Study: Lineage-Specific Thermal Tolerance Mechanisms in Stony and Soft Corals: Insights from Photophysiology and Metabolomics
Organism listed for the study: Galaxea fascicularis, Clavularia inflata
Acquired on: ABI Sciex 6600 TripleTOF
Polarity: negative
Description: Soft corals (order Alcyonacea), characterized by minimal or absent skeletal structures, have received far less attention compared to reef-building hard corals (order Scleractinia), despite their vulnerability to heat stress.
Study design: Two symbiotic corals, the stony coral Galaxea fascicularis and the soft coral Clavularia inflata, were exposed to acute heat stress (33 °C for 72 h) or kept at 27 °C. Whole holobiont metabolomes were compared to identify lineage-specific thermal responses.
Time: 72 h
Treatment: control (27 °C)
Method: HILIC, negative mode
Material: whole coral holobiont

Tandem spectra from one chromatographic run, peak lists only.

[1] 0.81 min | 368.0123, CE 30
61.9872:34 / 78.9192:103 / 80.9163:999 / 114.9374:35

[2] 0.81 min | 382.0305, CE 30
78.9194:172 / 80.9172:999

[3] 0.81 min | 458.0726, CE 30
80.9172:576 / 126.0553:999 / 251.1070:31

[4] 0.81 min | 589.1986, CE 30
78.9191:999

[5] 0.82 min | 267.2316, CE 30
80.9165:999 / 81.9536:25 / 96.9589:40 / 98.9582:27 / 267.2321:127

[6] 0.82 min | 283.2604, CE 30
80.9153:13 / 283.2639:999

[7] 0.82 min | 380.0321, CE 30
78.9189:999 / 129.0175:26 / 130.0176:29 / 357.1746:38

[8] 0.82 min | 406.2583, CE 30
248.9835:5 / 406.2590:999

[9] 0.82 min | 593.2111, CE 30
78.9178:125 / 80.9165:999 / 251.1148:23 / 406.2541:147

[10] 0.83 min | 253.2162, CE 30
78.9195:10 / 253.2162:999

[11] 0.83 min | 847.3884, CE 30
78.9188:999 / 751.5525:178 / 753.5621:431

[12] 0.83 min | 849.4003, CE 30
78.9188:999 / 80.9168:933 / 753.5582:526 / 755.5734:36

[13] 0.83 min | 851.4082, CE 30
78.9187:368 / 80.9170:999 / 755.5687:41 / 851.4060:36

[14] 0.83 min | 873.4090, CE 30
78.9192:999 / 779.5766:34 / 873.4037:33

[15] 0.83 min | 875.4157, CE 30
78.9190:999 / 80.9171:622 / 781.5921:65 / 875.4091:55

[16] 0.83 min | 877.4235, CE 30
78.9186:222 / 80.9168:999 / 781.5906:64 / 877.4112:34

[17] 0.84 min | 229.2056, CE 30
59.0184:42 / 79.9578:33 / 80.9166:152 / 96.9594:999 / 227.2021:124 / 229.2054:236

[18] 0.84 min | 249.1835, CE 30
248.9781:999

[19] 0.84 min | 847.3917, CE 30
78.9192:999 / 751.5381:57 / 753.5595:185

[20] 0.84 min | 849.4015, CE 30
78.9193:999 / 80.9172:907 / 753.5632:163 / 849.4030:32

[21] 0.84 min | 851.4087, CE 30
78.9188:266 / 80.9170:999

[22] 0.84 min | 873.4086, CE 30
78.9193:999 / 779.5826:41

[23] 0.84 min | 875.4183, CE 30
78.9193:999 / 80.9171:610 / 779.5634:30 / 781.5859:55 / 875.4251:57

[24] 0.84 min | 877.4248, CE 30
78.9189:206 / 80.9169:999 / 781.5990:36 / 877.4305:31

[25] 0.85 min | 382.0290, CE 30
78.9200:30 / 80.9167:999

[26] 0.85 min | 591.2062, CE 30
78.9191:899 / 80.9169:999 / 126.0601:53

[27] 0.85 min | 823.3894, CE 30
78.9188:999 / 80.9164:207 / 727.5414:107 / 729.5659:52

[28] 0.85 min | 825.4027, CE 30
78.9186:999 / 80.9169:505 / 729.5557:34 / 731.5777:40 / 750.5265:24 / 751.5358:87 / 825.4044:25

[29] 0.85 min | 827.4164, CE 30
78.9190:407 / 80.9167:417 / 229.1977:44 / 235.0836:32 / 253.0891:139 / 273.1849:265 / 275.2000:999 / 511.2871:322 / 753.5465:66 / 753.5721:78

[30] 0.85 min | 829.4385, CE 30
78.9188:122 / 80.9170:250 / 253.0914:40 / 273.1883:21 / 275.2004:999 / 276.2028:25 / 277.2079:29 / 301.2164:47 / 511.2906:88 / 513.2957:23 / 829.4459:25

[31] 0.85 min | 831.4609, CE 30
61.9895:139 / 78.9187:255 / 80.9165:908 / 253.0894:62 / 275.1991:999 / 276.2020:337 / 277.2088:307 / 278.2153:40 / 279.2200:40 / 301.2166:125 / 513.2961:40 / 513.3117:43 / 515.2974:43 / 831.4689:233

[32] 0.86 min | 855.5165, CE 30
78.9189:68 / 80.9170:371 / 253.0927:45 / 275.2003:551 / 301.2159:999 / 537.3008:66 / 780.5821:26 / 781.5893:63

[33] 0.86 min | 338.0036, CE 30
80.9171:999

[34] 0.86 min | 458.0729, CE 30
78.9190:30 / 80.9169:803 / 126.0551:999 / 251.0974:20 / 260.1378:26 / 286.1143:22 / 332.1625:27

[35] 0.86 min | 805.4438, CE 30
78.9181:999 / 80.9171:591 / 251.1990:163 / 253.0987:141 / 253.2132:170 / 273.1831:141 / 275.1984:283 / 489.2972:141 / 723.5082:354 / 723.5345:143 / 725.5341:115 / 753.5445:78 / 755.5686:59 / 805.4507:313

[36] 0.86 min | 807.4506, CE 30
78.9188:999 / 80.9174:521 / 251.1942:22 / 253.2160:255 / 275.1982:188 / 301.2120:33 / 489.2996:66 / 725.5354:113

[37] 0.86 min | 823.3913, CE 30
78.9189:999 / 80.9174:259 / 727.5414:168 / 729.5562:190

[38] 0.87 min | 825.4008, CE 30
78.9193:999 / 80.9171:574 / 273.1856:27 / 729.5383:105 / 729.5770:22 / 731.5717:105 / 750.5478:88 / 751.5435:568 / 825.4095:23

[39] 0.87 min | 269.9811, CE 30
72.9924:39 / 78.9185:70 / 80.9164:999

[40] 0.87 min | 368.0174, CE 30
78.9199:70 / 80.9163:999 / 168.0118:21

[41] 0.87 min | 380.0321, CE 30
78.9191:999 / 129.0175:22

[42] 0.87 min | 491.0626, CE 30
78.9186:999 / 80.9167:29 / 321.1081:47

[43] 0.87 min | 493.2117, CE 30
78.9192:999 / 80.9164:153

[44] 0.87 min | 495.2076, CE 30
78.9190:44 / 80.9169:999

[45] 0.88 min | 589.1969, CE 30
78.9189:999

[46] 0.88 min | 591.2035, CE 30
78.9186:999 / 80.9165:914

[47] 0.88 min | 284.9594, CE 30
78.9192:999 / 80.9176:20

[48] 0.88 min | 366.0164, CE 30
78.9190:653 / 124.0061:21 / 330.2472:21 / 347.2598:52 / 348.2606:999

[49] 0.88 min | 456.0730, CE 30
78.9193:999 / 80.9187:22 / 126.0558:969 / 286.1202:58 / 332.1467:69 / 332.1625:25

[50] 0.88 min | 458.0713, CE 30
78.9185:46 / 80.9170:900 / 126.0560:999 / 251.1028:28 / 258.1281:20 / 286.1188:34 / 330.1104:23 / 332.1653:39

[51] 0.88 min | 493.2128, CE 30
78.9191:999 / 80.9171:172

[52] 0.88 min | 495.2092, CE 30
78.9182:44 / 80.9171:999

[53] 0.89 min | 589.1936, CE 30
78.9187:999

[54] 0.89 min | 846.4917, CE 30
303.2315:29 / 750.5434:410 / 752.5588:999 / 846.4998:182

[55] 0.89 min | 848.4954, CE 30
78.9194:31 / 80.9166:22 / 303.2274:37 / 752.5585:999 / 754.5685:205 / 848.5004:159

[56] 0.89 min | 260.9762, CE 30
78.9175:46 / 80.9170:999

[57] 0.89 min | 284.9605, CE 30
78.9192:999

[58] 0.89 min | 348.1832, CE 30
78.9205:429 / 79.9569:19 / 106.9793:29 / 124.0083:197 / 150.9942:35 / 348.1815:999

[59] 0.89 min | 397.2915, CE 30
78.9187:79 / 80.9161:33 / 347.2574:999 / 365.2690:133

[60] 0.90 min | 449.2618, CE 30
78.9180:659 / 80.9171:968 / 211.1252:444 / 255.1527:279 / 265.1748:285 / 283.2252:294 / 293.1757:673 / 321.2404:274 / 321.2562:744 / 325.2002:866 / 345.2399:244 / 345.2534:771 / 363.2469:999 / 413.2732:355

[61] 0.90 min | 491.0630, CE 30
78.9190:999

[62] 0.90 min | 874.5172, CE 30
78.9185:48 / 303.2297:21 / 778.5701:391 / 780.5876:999 / 874.5210:217

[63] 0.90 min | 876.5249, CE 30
78.9186:71 / 80.9167:43 / 780.5891:999 / 782.5927:145 / 874.5161:25 / 876.5303:301

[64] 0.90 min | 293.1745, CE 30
61.9909:158 / 78.9219:669 / 80.9158:722 / 159.0508:127 / 275.1577:999 / 275.1781:333

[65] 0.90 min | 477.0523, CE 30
61.9892:33 / 78.9190:999 / 80.9165:56 / 227.0180:30 / 284.2693:25

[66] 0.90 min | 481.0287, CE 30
78.9169:166 / 80.9162:999 / 141.0165:67 / 245.0417:235

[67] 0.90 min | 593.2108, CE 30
78.9187:74 / 80.9167:999 / 413.2949:49

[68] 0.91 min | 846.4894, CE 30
78.9194:22 / 303.2329:30 / 750.5400:391 / 752.5551:999 / 846.4910:193

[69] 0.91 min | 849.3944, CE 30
78.9186:68 / 80.9163:96 / 752.5601:56 / 753.5632:999 / 755.5705:120

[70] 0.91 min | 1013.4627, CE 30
78.9189:29 / 80.9161:99 / 781.5836:18 / 875.5052:13 / 1013.4694:999

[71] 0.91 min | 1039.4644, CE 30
78.9193:188 / 80.9161:999 / 227.0254:64 / 1013.4485:110 / 1013.5146:110

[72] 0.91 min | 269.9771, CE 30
78.9192:87 / 80.9170:999 / 96.9590:31 / 227.0278:52

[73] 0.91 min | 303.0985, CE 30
61.9882:53 / 65.9983:146 / 78.9182:100 / 80.9172:999 / 96.9673:66 / 112.0425:119 / 143.0246:81 / 144.0476:54 / 172.0420:118 / 175.0395:89 / 197.0246:126 / 200.0337:222 / 219.0671:166 / 249.0798:532

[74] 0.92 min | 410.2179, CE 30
78.9199:21 / 303.8913:30 / 410.2202:999

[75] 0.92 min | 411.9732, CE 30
41.9982:45 / 57.9746:184 / 78.9190:322 / 80.9158:264 / 129.0146:765 / 161.9683:132 / 173.0007:999 / 178.9957:231 / 206.9894:348 / 248.9827:54

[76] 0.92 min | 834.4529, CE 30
78.9178:39 / 80.9160:32 / 275.1920:39 / 738.5059:999 / 738.5649:59 / 740.5175:596 / 752.5151:51 / 752.5549:140 / 760.5602:26 / 834.4526:72

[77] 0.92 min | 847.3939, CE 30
78.9187:57 / 751.5463:438 / 752.5605:22 / 753.5605:999

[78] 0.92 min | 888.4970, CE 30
78.9187:48 / 80.9161:34 / 329.2423:29 / 331.2588:22 / 751.5311:48 / 753.5635:79 / 792.5479:999 / 792.6304:21 / 794.5665:998 / 888.4919:211

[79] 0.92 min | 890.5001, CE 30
78.9190:69 / 80.9175:37 / 794.5627:999 / 794.6535:22 / 796.5717:109 / 796.5973:63 / 888.4779:24

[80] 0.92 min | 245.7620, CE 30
78.9195:425 / 80.9171:812 / 164.8447:818 / 245.7657:999

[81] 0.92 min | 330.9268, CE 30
69.0368:41 / 96.9567:83 / 137.0985:23 / 227.0199:999

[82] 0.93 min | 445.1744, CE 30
78.9201:72 / 80.9169:999

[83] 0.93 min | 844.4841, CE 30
78.9191:30 / 301.2186:29 / 750.5445:999 / 770.5574:23 / 844.4876:167

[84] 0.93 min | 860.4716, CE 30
78.9167:22 / 301.2122:77 / 750.5295:155 / 750.5795:52 / 764.5248:730 / 766.5405:999 / 766.6329:70 / 778.5424:63 / 778.5696:74 / 786.5526:28 / 786.6089:35 / 828.6006:33 / 844.4708:44 / 860.4797:302

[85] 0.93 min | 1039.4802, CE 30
78.9192:18 / 80.9176:67 / 227.0236:9 / 860.6063:8 / 1036.1776:11 / 1039.4818:999

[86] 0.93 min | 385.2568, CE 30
139.1114:74 / 169.1208:49 / 213.1492:113 / 221.1549:273 / 237.1487:69 / 247.1342:52 / 253.1792:69 / 255.1941:46 / 264.1338:49 / 265.1433:834 / 293.2101:253 / 297.1688:999 / 317.2071:97 / 335.2188:52

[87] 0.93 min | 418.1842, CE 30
59.0118:50 / 65.9980:35 / 78.9205:135 / 80.9168:999 / 109.0279:205 / 112.0390:311 / 123.0476:121 / 127.0387:49 / 183.0992:324 / 223.1336:65 / 249.1030:138 / 249.1473:69 / 265.1438:355 / 297.1776:282

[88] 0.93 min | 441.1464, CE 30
78.9187:755 / 80.9162:999

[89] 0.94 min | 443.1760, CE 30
78.9192:999 / 80.9176:184

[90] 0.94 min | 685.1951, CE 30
78.9177:126 / 561.2477:999 / 685.2015:873

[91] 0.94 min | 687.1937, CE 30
78.9179:49 / 80.9169:141 / 561.2434:999 / 561.2822:25 / 563.2560:101 / 605.2834:47 / 607.2488:26 / 687.2020:449
